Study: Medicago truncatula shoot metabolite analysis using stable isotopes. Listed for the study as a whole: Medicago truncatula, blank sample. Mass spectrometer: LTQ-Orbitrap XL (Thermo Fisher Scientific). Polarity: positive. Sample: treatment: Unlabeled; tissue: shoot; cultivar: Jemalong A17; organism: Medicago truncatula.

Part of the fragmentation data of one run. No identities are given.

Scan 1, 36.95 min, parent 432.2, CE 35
**Large, >25%** 387.2
**Small, <25%** 263.1	267.1	281.1	369.2	388.2

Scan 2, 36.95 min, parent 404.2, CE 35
**Large, >25%** 387.1
**Small, <25%** 341.4

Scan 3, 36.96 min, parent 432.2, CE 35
**Large, >25%** 387.4	388.2
**Small, <25%** 263.3	267.1	268.2	281.1	282.2	369.5	370.2

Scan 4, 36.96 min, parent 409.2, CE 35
**Large, >25%** 289.2
**Small, <25%** 145.1	229.0	230.9	244.1	245.2	307.2	321.5	344.9	349.2	362.9	365.3	379.2	390.3	391.5	400.4

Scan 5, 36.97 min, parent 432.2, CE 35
**Large, >25%** 387.1
**Small, <25%** 263.1	267.1	281.1	369.2	388.1

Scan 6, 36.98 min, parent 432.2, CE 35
**Large, >25%** 387.6	388.2
**Small, <25%** 263.2	264.1	266.2	267.1	268.2	281.1	282.1	370.2

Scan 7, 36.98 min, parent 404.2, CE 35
**Large, >25%** 387.1
**Small, <25%** 341.3

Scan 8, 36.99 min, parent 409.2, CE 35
**Large, >25%** 289.2
**Small, <25%** 169.1	201.1	203.1	217.2	243.4	245.4	251.2	257.1	315.5	344.9	349.1	373.5	377.2	379.3	390.5	391.5	393.4

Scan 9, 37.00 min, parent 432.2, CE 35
**Large, >25%** 387.2
**Small, <25%** 263.1	267.0	281.1	369.3	388.2

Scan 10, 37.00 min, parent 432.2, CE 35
**Large, >25%** 388.2
**Small, <25%** 264.2	268.1	281.2	282.2	370.1	387.4

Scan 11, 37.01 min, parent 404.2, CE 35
**Large, >25%** 387.1
**Small, <25%** 341.3

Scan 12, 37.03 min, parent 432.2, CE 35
**Large, >25%** 387.1
**Small, <25%** 263.1	267.1	281.2	369.2	388.1

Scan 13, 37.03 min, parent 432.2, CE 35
**Large, >25%** 387.4	388.2
**Small, <25%** 264.2	267.2	268.2	281.1	282.2	370.3

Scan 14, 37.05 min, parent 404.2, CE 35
**Large, >25%** 341.4	387.1
**Small, <25%** 281.1	323.4	340.7	358.6	359.3	386.5

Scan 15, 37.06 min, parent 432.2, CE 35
**Large, >25%** 387.2
**Small, <25%** 263.1	267.0	281.1	369.2	388.2

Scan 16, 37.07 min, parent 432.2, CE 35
**Large, >25%** 388.2
**Small, <25%** 264.1	267.1	268.1	281.3	282.1	370.1	387.4

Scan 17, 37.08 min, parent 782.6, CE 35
**Large, >25%** 502.5	520.4	599.0	722.6	723.6
**Small, <25%** 467.3	500.6	504.5	557.4	585.7	599.8	623.1	628.4	640.8	666.6	684.8	760.3	764.6

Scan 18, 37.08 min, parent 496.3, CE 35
**Large, >25%** 184.0	478.4

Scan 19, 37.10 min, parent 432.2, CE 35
**Large, >25%** 387.1
**Small, <25%** 263.1	267.2	281.1	369.3	388.2

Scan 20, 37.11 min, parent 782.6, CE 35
**Large, >25%** 721.9	722.5
**Small, <25%** 386.3	392.3	488.1	501.5	502.4	520.5	575.4	585.5	594.7	598.6	599.6	674.8	723.5	756.5	759.8	764.2

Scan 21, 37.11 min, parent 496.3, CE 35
**Large, >25%** 184.1	478.5

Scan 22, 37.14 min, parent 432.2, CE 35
**Large, >25%** 387.1
**Small, <25%** 263.2	267.1	281.2	369.2

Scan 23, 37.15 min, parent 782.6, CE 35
**Large, >25%** 502.4	722.4
**Small, <25%** 520.3	584.8	597.6	598.6	599.5	684.0	723.5	736.3	764.1

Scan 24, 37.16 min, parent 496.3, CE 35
**Large, >25%** 184.1	478.4

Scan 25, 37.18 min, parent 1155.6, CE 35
**Large, >25%** 828.0	1092.3	1095.6	1097.4	1099.0	1119.3
**Small, <25%** 507.2	751.6	784.3	794.2	845.5	923.5	991.6	993.8	1021.3	1074.5	1091.3	1109.1

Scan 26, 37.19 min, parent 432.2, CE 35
**Large, >25%** 387.2
**Small, <25%** 263.2	265.3	267.1	281.1	369.2

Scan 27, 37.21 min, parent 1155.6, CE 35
**Large, >25%** 423.3	567.2	581.3	585.1	725.1	743.0	799.3	817.0	975.3	993.0
**Small, <25%** 405.4	441.5	566.5	584.4	599.1	761.2	923.1	1107.4

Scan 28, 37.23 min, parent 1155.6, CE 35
**Large, >25%** 461.3	513.5	604.3	613.6	659.6	788.4	822.8	945.0	991.9	992.8	1061.2	1095.3	1096.6	1110.0	1111.1	1127.2
**Small, <25%** 731.6	806.5

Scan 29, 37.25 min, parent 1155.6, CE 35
**Large, >25%** 423.3	567.1	581.4	585.0	725.1	743.0	799.3	817.1	975.2	993.1
**Small, <25%** 405.5	441.4	599.3	760.9	798.7	816.5	923.2	1107.4

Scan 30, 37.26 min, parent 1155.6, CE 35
**Large, >25%** 429.3	580.3	964.2	991.7	992.6	1008.6	1009.4	1011.7	1070.5	1071.4	1093.4	1095.5	1096.3	1096.9	1098.8	1104.3	1136.3
**Small, <25%** 967.0

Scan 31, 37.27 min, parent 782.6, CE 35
**Large, >25%** 502.4	721.6	722.4	723.4
**Small, <25%** 273.4	348.5	360.9	442.9	453.3	520.4	598.7	599.6	641.4	694.2	728.3	745.3	759.5	764.4

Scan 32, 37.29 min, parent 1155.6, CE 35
**Large, >25%** 423.5	567.2	581.4	585.1	725.2	742.9	799.2	817.0	923.1	975.0	993.1
**Small, <25%** 405.5	441.5	599.4	724.5	761.0	957.1	992.5

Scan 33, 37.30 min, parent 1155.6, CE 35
**Large, >25%** 901.4	972.7	985.0	991.4	992.8	1009.5	1085.7	1095.8	1096.5	1098.4	1124.2	1138.6
**Small, <25%** 335.4	496.3	726.3	846.6	859.6	994.6

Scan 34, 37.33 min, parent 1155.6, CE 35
**Large, >25%** 423.5	566.9	581.3	585.0	725.2	743.0	799.2	817.1	923.1	993.0
**Small, <25%** 405.5	441.3	599.3	742.3	761.1	816.3	974.8	975.5

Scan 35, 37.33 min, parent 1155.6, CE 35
**Large, >25%** 554.3	734.7	826.3	864.0	907.8	968.7	991.6	992.8	1030.7	1075.6	1077.4	1088.9	1096.8	1111.8	1123.8
**Small, <25%** 446.0	788.6	1095.2

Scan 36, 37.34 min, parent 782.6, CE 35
**Large, >25%** 502.5	722.4	723.5
**Small, <25%** 478.7	520.4	525.2	584.7	597.7	598.5	599.5	625.5	683.6	721.5	736.7	763.4	764.6

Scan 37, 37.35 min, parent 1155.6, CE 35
**Large, >25%** 687.8	745.3	792.9	877.4	993.2	1032.0	1056.6	1072.3	1096.8	1139.6
**Small, <25%** 506.9	611.6	784.8	861.3	897.5	1089.1	1113.8	1121.2

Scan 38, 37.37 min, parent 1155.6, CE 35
**Large, >25%** 423.4	567.0	581.3	585.2	725.1	743.1	799.1	817.2	923.2
**Small, <25%** 405.4	441.3	549.2	584.5	599.2	760.9	816.6	975.1	993.1

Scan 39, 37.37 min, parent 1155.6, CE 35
**Large, >25%** 423.3	567.2	581.2	584.8	599.4	725.0	742.9	799.1	816.9	922.9	923.8	991.3	993.2	1009.4	1012.7	1093.2	1095.9	1098.2

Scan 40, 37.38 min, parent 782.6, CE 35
**Large, >25%** 722.4
**Small, <25%** 345.4	466.6	478.6	502.5	520.6	524.3	525.5	598.5	606.5	665.6	684.3	706.2	721.4	723.6	732.9	763.8	764.6

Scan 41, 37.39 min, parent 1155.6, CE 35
**Large, >25%** 716.4	885.6	1098.0
**Small, <25%** 581.2	739.5	879.8	889.8	993.2	1057.8	1069.3	1072.1	1077.7	1097.3	1114.5

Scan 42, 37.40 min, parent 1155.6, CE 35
**Large, >25%** 423.4	567.0	581.4	585.0	725.3	743.0	799.3	817.1	923.1	975.2
**Small, <25%** 405.4	441.2	599.3	724.7	760.8	798.7	816.5	993.2

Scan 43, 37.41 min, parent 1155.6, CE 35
**Large, >25%** 584.5	599.3	725.2	742.4	799.2	817.0	852.6	992.2	993.1	1012.6	1056.8	1095.4	1096.6
**Small, <25%** 566.9	743.2	923.3	1092.8	1109.5

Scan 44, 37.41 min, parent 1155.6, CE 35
**Large, >25%** 766.6	880.4	968.4	1056.5	1097.7	1135.4	1140.1
**Small, <25%** 987.6	992.8	1021.2	1053.5	1067.4	1095.7	1139.2

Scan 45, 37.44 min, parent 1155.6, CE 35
**Large, >25%** 423.4	567.2	581.4	585.1	725.1	743.0	799.2	817.1	923.1	975.3
**Small, <25%** 405.4	441.3	566.4	599.4	742.3	760.9	798.5	993.2

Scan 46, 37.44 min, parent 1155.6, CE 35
**Large, >25%** 405.4	423.6	567.2	581.6	585.2	725.0	743.0	799.2	817.0	923.1	975.0	991.5	992.6	1011.6	1012.7	1093.0	1136.8
**Small, <25%** 1056.6

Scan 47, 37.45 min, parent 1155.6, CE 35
**Large, >25%** 530.5	960.0	970.2	976.8	995.5	1051.9	1053.9	1097.5	1113.3
**Small, <25%** 848.3	866.3	905.9	907.5	968.8	993.8	1014.0	1139.3

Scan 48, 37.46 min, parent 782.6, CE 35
**Large, >25%** 502.6	722.5	723.4
**Small, <25%** 283.9	387.3	451.9	452.7	468.5	520.3	578.7	598.5	599.5	622.3	654.7	721.8	749.7	750.4	772.5

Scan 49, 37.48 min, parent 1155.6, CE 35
**Large, >25%** 423.4	567.1	581.4	585.2	725.2	743.2	799.3	817.1	923.1	975.1	993.1
**Small, <25%** 405.4	441.4	566.5	584.6	724.6	742.4	816.4

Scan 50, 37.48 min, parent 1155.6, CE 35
**Large, >25%** 423.5	567.2	581.3	725.2	743.2	817.0	923.3	975.2	991.5	1012.7	1051.9
**Small, <25%** 566.6	584.9	799.2	872.8	922.5	1011.7	1137.0

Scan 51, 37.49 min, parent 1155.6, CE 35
**Large, >25%** 492.4	726.7	727.5	793.2	849.9	940.7	992.6	993.6	1008.1	1012.5	1014.0	1051.8	1054.1	1057.3	1095.4	1135.7	1139.5	1146.5

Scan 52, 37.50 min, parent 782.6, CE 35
**Large, >25%** 502.5	520.5	722.3	723.5
**Small, <25%** 375.3	493.2	547.3	574.7	578.3	598.6	599.6	649.4	652.4	653.6	683.8	719.4	739.1	764.6

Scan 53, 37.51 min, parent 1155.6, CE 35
**Large, >25%** 423.3	567.1	581.3	585.2	725.3	743.1	799.3	817.1	923.2	975.1	993.1
**Small, <25%** 405.4	441.2	599.3	724.7	742.4	761.2	798.5

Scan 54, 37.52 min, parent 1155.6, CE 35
**Large, >25%** 423.6	567.1	585.0	599.2	725.2	799.4	816.8	922.8	990.6	991.8	992.9	1052.5	1056.5	1093.0	1095.5	1096.8	1136.9	1138.4

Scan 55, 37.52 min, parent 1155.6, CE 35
**Large, >25%** 785.5	849.7	925.0	941.8	992.6	993.5	1013.7	1039.8	1097.6	1111.5
**Small, <25%** 379.2	808.7	1139.3

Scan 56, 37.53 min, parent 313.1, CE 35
**Large, >25%** 298.2
**Small, <25%** 299.2

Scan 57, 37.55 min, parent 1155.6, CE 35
**Large, >25%** 423.3	567.0	581.3	585.0	725.2	743.1	799.2	817.2	923.1	992.9
**Small, <25%** 405.4	441.5	549.3	599.1	761.2	816.4	975.0	1119.0

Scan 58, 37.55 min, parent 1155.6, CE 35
**Large, >25%** 423.2	656.6	725.1	733.3	743.0	799.4	817.0	825.7	852.9	923.0	968.5	975.2	992.8	1095.3	1096.3	1136.7	1137.6	1138.7

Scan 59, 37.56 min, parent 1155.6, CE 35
**Large, >25%** 435.6	495.7	659.4	745.7	780.7	786.6	862.8	992.6	1072.4	1102.4	1139.7
**Small, <25%** 801.4	1053.6

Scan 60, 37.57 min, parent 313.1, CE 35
**Large, >25%** 298.2
**Small, <25%** 299.2

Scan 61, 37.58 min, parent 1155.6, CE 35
**Large, >25%** 423.4	567.0	581.3	585.0	725.1	743.0	799.3	817.1	923.1	975.2	993.1
**Small, <25%** 405.5	441.4	584.4	599.4	742.3	760.8	798.7

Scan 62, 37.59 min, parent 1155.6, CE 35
**Large, >25%** 457.2	533.9	643.4	770.0	808.7	832.7	845.5	964.4	975.5	984.8	992.6	1054.1	1057.6	1071.0	1096.5	1102.3	1112.6	1138.4

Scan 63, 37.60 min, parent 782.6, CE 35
**Large, >25%** 722.4	723.4
**Small, <25%** 431.4	478.3	479.4	487.5	502.4	520.4	565.4	597.6	598.6	599.5	607.1	647.3	721.8	755.5	763.7	764.7

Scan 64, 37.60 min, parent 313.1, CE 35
**Large, >25%** 298.2
**Small, <25%** 299.2

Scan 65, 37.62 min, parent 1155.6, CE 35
**Large, >25%** 423.4	567.1	581.4	585.2	725.2	742.9	799.2	817.0	923.1	975.1
**Small, <25%** 405.4	441.4	584.5	599.3	760.7	978.9	993.1	1093.1

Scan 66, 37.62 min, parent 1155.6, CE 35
**Large, >25%** 485.3	826.4	847.8	992.7	994.5	1096.4	1101.2	1112.7
**Small, <25%** 349.1	510.4	712.9	743.9	830.6	832.5	912.5	1102.5	1113.6	1137.7

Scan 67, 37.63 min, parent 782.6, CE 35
**Large, >25%** 722.5
**Small, <25%** 502.4	520.3	529.4	560.6	585.5	598.0	599.2	636.8	683.5	695.4	708.4	712.4	721.5	723.5	759.9	763.8	764.5

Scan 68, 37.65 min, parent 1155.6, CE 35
**Large, >25%** 423.3	567.1	581.4	584.9	725.2	743.1	799.2	817.1	923.1	992.9
**Small, <25%** 405.5	441.3	599.3	742.4	760.9	816.4	957.1	975.1

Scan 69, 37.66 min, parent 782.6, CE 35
**Large, >25%** 722.4	723.5
**Small, <25%** 294.7	502.5	520.4	533.7	576.0	597.6	598.6	599.6	606.6	695.5	696.8	721.5	737.5	738.5	746.5	767.2

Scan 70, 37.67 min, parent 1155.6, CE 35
**Large, >25%** 551.0	807.6	832.7	833.5	986.5	993.1	1009.5	1093.7	1098.4	1101.8	1134.2	1138.5
**Small, <25%** 507.1	581.4

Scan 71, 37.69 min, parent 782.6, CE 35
**Large, >25%** 502.5	722.4	723.5
**Small, <25%** 374.5	375.6	501.7	520.5	598.5	599.6	606.7	610.6	626.8	670.9	721.3	726.5	736.4	763.8	764.4

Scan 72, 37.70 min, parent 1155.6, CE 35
**Large, >25%** 344.0	654.8	787.1	857.7	872.6	927.6	935.6	973.2	990.7	992.6	1096.8	1109.6
**Small, <25%** 532.4	864.5	1008.4	1070.7	1074.9	1137.8

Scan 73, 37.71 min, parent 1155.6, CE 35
**Large, >25%** 817.5	830.4	832.4	967.8	993.9	1006.5	1097.3	1138.4
**Small, <25%** 529.3	530.7	557.4	750.7	836.5	838.1	957.1	994.6	1093.6	1115.4

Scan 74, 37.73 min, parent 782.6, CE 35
**Large, >25%** 502.4	721.8	722.5
**Small, <25%** 233.1	440.8	446.3	498.8	520.5	548.0	553.4	584.3	598.6	607.4	641.4	660.4	723.4	737.9	739.4
